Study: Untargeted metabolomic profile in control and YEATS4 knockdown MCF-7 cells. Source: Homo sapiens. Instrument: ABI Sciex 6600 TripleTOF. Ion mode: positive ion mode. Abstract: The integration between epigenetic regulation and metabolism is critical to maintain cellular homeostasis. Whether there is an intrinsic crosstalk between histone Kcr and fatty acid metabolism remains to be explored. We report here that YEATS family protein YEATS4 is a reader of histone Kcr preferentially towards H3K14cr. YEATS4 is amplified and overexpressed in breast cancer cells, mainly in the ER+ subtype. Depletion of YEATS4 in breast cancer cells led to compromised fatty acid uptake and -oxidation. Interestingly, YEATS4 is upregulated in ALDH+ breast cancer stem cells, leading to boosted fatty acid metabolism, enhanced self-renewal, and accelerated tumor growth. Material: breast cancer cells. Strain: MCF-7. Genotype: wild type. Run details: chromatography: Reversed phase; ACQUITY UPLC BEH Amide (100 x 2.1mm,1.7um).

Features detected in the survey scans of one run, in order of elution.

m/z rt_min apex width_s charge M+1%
786.991 5.59 9.1e3 3 1 29
896.045 5.59 8.8e3 4 - -
704.985 5.59 8.7e3 5 1 33
684.955 5.59 8.5e3 6 - -
662.501 5.59 8.4e3 4 2 42
592.476 5.59 8.3e3 5 2 40
961.006 5.59 8.1e3 4 2 80
709.925 5.59 8.1e3 4 1 40
744.507 5.59 8.0e3 3 2 48
908.020 5.59 7.8e3 3 - -
1002.011 5.59 7.8e3 4 - -
768.471 5.59 7.5e3 4 2 64
1107.979 5.59 7.4e3 4 - -
1195.045 5.59 7.4e3 3 - -
785.512 5.59 7.3e3 4 - -
627.916 5.59 7.2e3 6 1 46
727.468 5.59 7.2e3 4 - -
645.461 5.59 7.2e3 3 - -
809.474 5.59 7.0e3 4 - -
892.960 5.59 6.8e3 6 1 30
1056.974 5.59 6.6e3 4 - -
1025.971 5.59 6.6e3 4 - -
708.071 5.59 6.4e3 5 - -
790.077 5.59 6.4e3 3 - -
1037.953 5.59 6.3e3 4 1 55
1013.992 5.59 6.0e3 4 2 64
891.480 5.59 6.0e3 4 2 157
821.457 5.59 5.9e3 4 2 50
1033.014 5.59 5.7e3 4 1 49
932.482 5.59 5.4e3 4 2 68
862.458 5.59 5.3e3 4 2 55
938.906 5.59 5.2e3 5 - -
698.443 5.59 5.1e3 4 2 76
1034.993 5.59 5.0e3 4 - -
872.085 5.59 5.0e3 3 - -
903.461 5.59 4.8e3 4 - -
885.921 5.59 4.7e3 4 2 54
973.486 5.59 4.6e3 4 - -
833.435 5.59 4.6e3 4 2 130
1184.924 5.59 4.5e3 4 - -
1102.918 5.59 4.5e3 4 - -
427.964 5.59 4.4e3 7 - -
1119.961 5.59 4.3e3 4 - -
1131.939 5.59 4.3e3 4 - -
1049.933 5.59 4.3e3 4 - -
284.983 5.59 4.3e3 5 - -
944.466 5.59 4.2e3 4 2 74
926.925 5.59 4.2e3 4 - -
952.982 5.59 4.1e3 5 - -
907.010 5.59 4.1e3 4 - -
967.926 5.59 4.0e3 4 1 55
997.452 5.59 3.9e3 4 2 122
1162.943 5.59 3.6e3 4 - -
729.498 5.59 3.6e3 3 - -
1079.452 5.59 3.4e3 3 2 117
1080.934 5.59 3.4e3 5 - -
956.446 5.59 3.3e3 4 2 75
524.483 5.59 3.2e3 4 - -
930.971 5.59 3.1e3 4 - -
897.904 5.59 3.1e3 4 - -
353.015 5.59 3.1e3 8 - -
874.436 5.59 3.0e3 4 2 95
451.922 5.59 3.0e3 6 - -
984.103 5.59 2.9e3 3 - -
202.975 5.59 2.8e3 6 - -
979.909 5.59 2.8e3 4 - -
516.891 5.59 2.8e3 5 - -
1038.453 5.59 2.7e3 4 2 129
268.189 5.59 2.7e3 4 - -
1009.431 5.59 2.6e3 4 - -
509.014 5.59 2.5e3 7 - -
475.886 5.59 2.5e3 6 - -
608.012 5.59 2.4e3 6 - -
669.423 5.59 2.3e3 5 - -
968.428 5.59 2.2e3 4 2 99
536.462 5.59 2.1e3 4 - -
600.010 5.59 2.0e3 7 - -
410.923 5.59 1.8e3 5 - -
492.927 5.60 1.3e4 6 - -
602.946 5.60 1.1e4 8 - -
545.912 5.60 6.6e3 6 - -
439.941 5.60 5.9e3 6 - -
1020.911 5.60 4.8e3 4 - -
1008.927 5.60 4.7e3 4 - -
976.949 5.60 4.6e3 6 - -
803.917 5.60 4.3e3 5 - -
856.897 5.60 4.3e3 6 - -
792.435 5.60 4.1e3 4 - -
844.917 5.60 4.1e3 7 2 70
639.900 5.60 4.0e3 5 - -
762.910 5.60 3.9e3 5 2 52
616.438 5.60 3.7e3 5 2 58
1058.956 5.60 3.6e3 5 - -
575.435 5.60 3.5e3 5 - -
870.975 5.60 3.3e3 4 - -
219.080 5.60 3.2e3 4 - -
998.931 5.60 3.1e3 5 - -
751.427 5.60 3.1e3 5 2 138
534.430 5.60 3.0e3 6 - -
606.487 5.60 3.0e3 4 - -
